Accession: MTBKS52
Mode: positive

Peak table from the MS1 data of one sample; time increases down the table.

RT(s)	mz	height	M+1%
981	632.631	2.4e1	-
981	574.534	1.9e1	-
981	704.707	1.3e1	-
981	111.519	3.0e1	-
981	505.463	7.1e0	-
981	178.989	6.6e0	-
982	496.480	1.5e1	-
982	556.580	1.4e1	-
982	140.998	3.5e1	-
982	592.584	3.2e1	-
982	580.580	2.9e1	-
982	112.521	1.7e1	-
983	526.545	2.1e1	-
983	523.506	1.1e1	-
983	837.618	9.1e0	-
983	566.579	3.1e1	-
984	102.129	2.7e1	-
984	562.540	2.6e1	-
984	614.192	1.5e1	-
984	575.401	6.7e0	-
984	101.508	1.1e1	-
985	622.634	2.8e1	-
985	536.521	2.6e1	-
985	406.331	1.9e1	-
985	597.619	1.7e1	-
985	537.516	1.2e1	-
985	618.598	2.9e1	-
985	510.502	2.2e1	-
985	229.141	1.3e1	-
985	100.016	1.3e1	-
985	549.529	1.2e1	-
985	605.610	1.2e1	-
985	149.027	1.0e1	-
986	606.605	3.3e1	-
986	112.517	2.1e1	-
986	443.328	1.1e1	-
986	530.489	8.1e0	-
986	626.213	3.3e1	-
986	534.508	1.5e1	-
987	638.221	2.4e1	-
987	604.580	2.2e1	-
987	170.100	1.9e1	-
987	616.150	1.7e1	-
987	619.614	1.6e1	-
987	564.547	2.7e1	-
987	579.566	1.7e1	-
988	615.147	1.8e1	-
988	443.348	1.7e1	-
988	588.552	1.6e1	-
988	494.490	1.4e1	-
988	112.089	1.1e1	-
988	540.548	2.5e1	-
988	562.527	2.3e1	-
988	480.471	1.1e1	-
988	577.557	1.1e1	-
988	466.411	8.1e0	-
989	453.793	2.9e1	-
989	636.641	2.5e1	-
989	143.961	3.8e1	-
989	554.575	2.9e1	-
989	616.579	1.8e1	-
989	142.994	1.7e1	-
989	574.527	1.3e1	-
990	520.505	1.2e1	-
990	550.532	3.0e1	-
991	637.660	1.1e1	-
991	635.593	9.1e0	-
991	527.550	7.1e0	-
991	592.589	3.2e1	-
991	568.582	2.8e1	-
991	626.579	1.4e1	-
991	245.888	1.1e1	-
991	642.561	1.0e1	-
991	112.087	9.6e0	-
992	650.647	2.4e1	-
992	646.649	1.3e1	-
992	112.521	9.4e0	-
992	486.497	9.1e0	-
992	516.461	5.1e0	-
992	510.510	1.5e1	-
992	537.513	1.1e1	-
992	506.458	8.1e0	-
992	544.483	7.1e0	-
993	103.957	2.7e1	-
993	538.538	2.7e1	33
993	590.571	2.4e1	-
993	140.996	2.3e1	-
993	596.616	2.1e1	-
993	526.428	1.3e1	-
993	471.344	7.5e0	-
993	606.591	3.1e1	-
993	182.195	3.0e1	-
993	562.537	1.9e1	-
993	487.370	1.3e1	-
993	668.617	7.1e0	-
994	217.105	1.9e1	-
994	124.088	1.7e1	-
994	531.394	1.3e1	-
994	521.480	1.3e1	-
994	113.022	1.0e1	-
994	637.645	1.4e1	-
994	593.604	1.3e1	-
994	645.627	7.1e0	-
995	524.514	2.0e1	-
995	139.993	2.7e1	-
995	590.554	1.8e1	44
995	525.539	1.1e1	-
996	578.570	3.0e1	-
996	565.561	2.6e1	-
996	564.548	2.2e1	-
996	453.788	1.9e1	-
996	102.092	1.6e1	-
996	532.463	1.3e1	-
996	243.124	8.1e0	-
996	497.485	8.1e0	-
997	145.957	1.8e1	-
997	301.157	1.3e1	-
997	584.591	1.0e1	-
997	552.556	2.2e1	-
997	678.704	1.1e1	-
998	284.926	7.3e0	-
999	508.493	1.6e1	-
999	674.658	1.3e1	-
999	518.464	9.8e0	-
999	437.357	1.0e1	-
1000	243.890	1.6e1	-
1000	140.998	1.1e1	-
1000	147.936	8.9e0	-
1000	463.403	3.0e0	-
1000	606.600	2.2e1	-
1000	617.602	8.1e0	-
1001	620.627	3.4e1	-
1001	621.617	1.2e1	-
1001	565.555	1.1e1	-
1001	338.348	3.4e1	-
1001	273.166	3.4e1	-
1001	184.987	2.8e1	-
1001	663.653	7.3e0	-
1002	182.191	3.1e1	-
1002	562.544	2.1e1	-
1002	487.368	1.8e1	-
1002	157.080	7.1e0	-
1002	548.517	2.1e1	-
1002	406.331	1.7e1	-
1002	603.575	6.1e0	-
1003	592.569	2.4e1	-
1003	540.553	2.4e1	-
1003	579.570	1.6e1	-
1003	551.550	7.1e0	-
1003	687.671	7.1e0	-
1003	608.619	2.8e1	-
1004	623.637	1.5e1	-
1004	110.020	1.0e1	-
1004	141.965	3.4e1	-
1004	580.586	3.1e1	-
1004	536.511	1.6e1	-
1004	595.593	1.5e1	-
1004	102.095	1.5e1	-
1005	564.547	1.8e1	-
1005	522.497	1.3e1	-
1005	759.238	1.1e1	-
1005	639.674	6.1e0	-
1006	494.486	1.3e1	-
1006	561.527	9.1e0	-
1006	578.580	2.0e1	-
1007	594.604	2.6e1	-
1007	644.617	1.8e1	-
1007	690.671	9.6e0	-
1007	632.607	2.2e1	-
1007	510.510	1.5e1	-
1007	758.237	1.3e1	-
1007	597.624	9.2e0	-
1007	518.473	7.9e0	-
1008	578.568	3.1e1	-
1008	546.508	1.5e1	-
1008	620.615	2.8e1	-
1008	636.638	1.9e1	-
1008	112.019	1.5e1	-
1008	581.579	1.4e1	-
1008	157.091	1.2e1	-
1008	173.082	9.2e0	-
1008	706.746	8.1e0	-
1009	608.616	3.1e1	-
1009	103.959	2.0e1	-
1009	610.624	1.5e1	-
1009	521.490	1.1e1	-
1009	523.506	1.0e1	-
1009	105.959	9.1e0	-
1009	804.557	8.1e0	-
1009	371.325	8.1e0	-
1009	634.648	2.3e1	-
1009	590.574	2.1e1	-
1009	644.596	1.4e1	-
1009	674.652	1.4e1	-
1009	690.690	1.2e1	-
1009	658.631	1.1e1	-
1009	610.177	1.0e1	-
1009	714.668	9.1e0	-
1009	488.412	5.1e0	-
1010	594.613	2.7e1	-
1010	399.307	2.0e1	-
1010	618.597	1.8e1	-
1010	355.292	1.3e1	-
1010	158.961	8.1e0	-
1010	145.954	7.1e0	-
1010	698.663	9.1e0	-
1010	684.655	8.1e0	-
1011	588.556	1.6e1	-
1011	572.509	1.1e1	-
1011	141.002	1.1e1	-
1011	651.662	1.0e1	-
1011	355.281	1.5e1	-
1012	594.593	2.8e1	-
1012	580.600	2.8e1	-
1012	301.157	1.8e1	-
1012	577.561	1.2e1	-
1012	508.490	9.1e0	-
1012	702.675	9.1e0	-
1012	610.643	2.5e1	-
1012	185.117	7.3e0	-
1012	677.689	6.9e0	-
1013	141.961	2.8e1	-
1013	540.552	1.6e1	-
1013	661.485	6.1e0	-
1013	188.971	5.1e0	-
1013	636.651	2.5e1	-
1013	406.336	2.0e1	-
1014	524.522	1.7e1	-
1014	575.425	1.6e1	-
1014	487.361	1.5e1	-
1014	514.536	7.3e0	-
1014	241.900	3.0e0	-
1014	536.509	1.9e1	-
1014	647.630	1.1e1	-
1014	261.144	7.1e0	-
1014	425.257	6.1e0	-
1014	103.132	4.1e0	-
1015	618.611	2.0e1	-
1015	632.615	2.2e1	-
1015	602.577	1.6e1	-
1015	399.310	1.5e1	-
1015	674.645	1.4e1	-
1015	129.992	1.3e1	-
1015	626.573	1.1e1	-
1015	584.629	5.1e0	-
1016	229.146	1.5e1	-
1016	124.093	1.1e1	-
1016	586.530	1.1e1	-
1016	552.550	2.7e1	-
1016	619.442	1.1e1	-
1016	143.965	1.0e1	-
1017	273.169	3.2e1	-
1017	526.525	2.0e1	-
1017	606.611	2.8e1	-
1017	604.604	1.7e1	-
1017	136.024	1.3e1	-
1017	304.981	7.1e0	-
1017	110.020	6.1e0	-
1018	391.299	3.5e1	-
1018	112.017	1.4e1	-
1018	584.629	5.1e0	-
1018	555.474	1.1e1	-
1018	704.689	8.1e0	-
1019	697.660	2.4e1	-
1019	593.598	1.6e1	-
1019	718.757	7.0e0	-
1019	198.187	1.5e1	-
1019	112.089	1.2e1	-
1019	352.321	7.1e0	-
1020	173.138	2.2e1	-
1020	702.683	1.4e1	-
1020	561.520	1.1e1	-
1020	211.177	1.9e1	-
1020	536.528	1.5e1	-
1020	484.490	1.3e1	-
1020	545.483	1.2e1	-
1021	580.600	3.1e1	-
1021	443.346	1.9e1	-
1021	414.278	2.2e1	-
1021	658.624	1.4e1	-
1021	129.988	1.3e1	-
1022	528.543	8.3e0	-
1022	656.615	1.9e1	-
1022	633.621	1.3e1	-
1023	608.614	3.5e1	-
1023	603.568	1.0e1	-
1023	173.079	6.5e0	-
1023	604.587	2.2e1	-
1023	149.022	1.2e1	-
1024	652.669	2.3e1	24
1024	524.526	1.9e1	-
1024	672.666	1.6e1	-
1024	668.602	1.1e1	-
1024	564.560	3.3e1	-
1024	217.112	2.4e1	-
1024	574.550	1.9e1	-
1024	419.317	1.8e1	-
1024	607.624	1.3e1	-
1024	570.594	1.1e1	-
1025	182.194	3.7e1	-
1025	554.572	2.9e1	-
1025	391.292	2.2e1	-
1025	610.627	3.3e1	-
1025	568.573	3.3e1	-
1025	618.604	2.9e1	-
1025	593.600	1.9e1	-
1025	520.496	1.6e1	-
1025	102.093	1.4e1	-
1025	480.455	9.1e0	-
1025	601.544	8.1e0	-
1026	594.593	3.7e1	-
1026	441.305	2.7e1	-
1026	664.672	2.1e1	-
1026	549.516	1.3e1	-
1026	663.673	1.2e1	-
1026	301.159	1.1e1	-
1026	519.466	1.0e1	-
1026	621.611	2.5e1	-
1026	660.638	2.0e1	-
1026	631.611	1.2e1	-
1026	183.190	4.1e0	-
1027	578.568	3.3e1	-
1027	609.624	2.4e1	-
1027	365.894	1.3e1	-
1027	571.604	7.1e0	-
1027	103.957	2.6e1	-
1027	582.587	2.5e1	-
1027	158.967	2.3e1	-
1027	129.992	2.3e1	-
1027	102.089	1.5e1	-
1027	408.366	7.1e0	-
1028	522.496	1.8e1	-
1028	701.394	1.4e1	-
1028	528.441	6.1e0	-
1028	594.609	3.6e1	-
1028	443.329	3.6e1	-
1028	592.584	3.4e1	-
1028	265.969	2.9e1	-
1028	670.654	1.8e1	-
1028	565.559	1.6e1	-
1028	105.959	1.2e1	-
1028	549.527	1.0e1	-
1029	664.684	2.7e1	-
1029	215.130	2.3e1	-
1029	624.637	2.1e1	58
1029	555.580	1.6e1	-
1029	642.621	1.4e1	-
1029	569.598	1.1e1	-
1029	304.985	1.0e1	-
1029	422.388	7.1e0	-
1029	469.924	7.1e0	-
1029	650.664	2.9e1	-
1029	525.519	1.2e1	-
1029	157.084	1.0e1	-
1029	392.301	7.1e0	-
1030	399.311	3.1e1	-
1030	552.542	3.0e1	-
1030	636.652	2.9e1	-
1030	602.567	2.7e1	-
1030	526.549	2.7e1	-
1030	535.498	1.2e1	-
1030	139.994	8.1e0	-
1030	596.613	3.4e1	-
1030	592.579	3.2e1	-
1030	566.563	3.0e1	-
1030	704.710	1.5e1	-
1030	537.526	1.3e1	-
1030	112.088	1.1e1	-
1030	149.938	1.0e1	-
1031	685.220	3.5e1	-
1031	622.631	3.4e1	-
1031	419.320	2.9e1	-
1031	621.623	2.5e1	-
1031	560.500	1.5e1	-
1031	494.469	1.4e1	-
1031	533.492	1.2e1	-
1031	136.027	9.1e0	-
1031	575.412	2.1e1	-
1031	421.343	2.0e1	-
1031	111.020	2.0e1	-
1031	647.641	1.9e1	-
1031	715.202	1.4e1	-
1031	740.690	6.1e0	-
1032	487.368	3.1e1	-
1032	618.593	2.5e1	-
1032	558.511	1.2e1	-
1032	583.608	1.1e1	-
1032	620.621	3.7e1	-
1032	226.956	2.9e1	-
1032	536.525	2.8e1	-
1032	646.641	2.8e1	-
1032	217.108	2.5e1	-
1032	684.640	1.7e1	-
1032	526.438	1.6e1	-
1032	558.498	1.2e1	-
1032	708.763	1.0e1	-
1032	378.327	7.1e0	-
1034	273.165	3.4e1	-
1034	582.595	3.2e1	-
1034	662.668	3.0e1	-
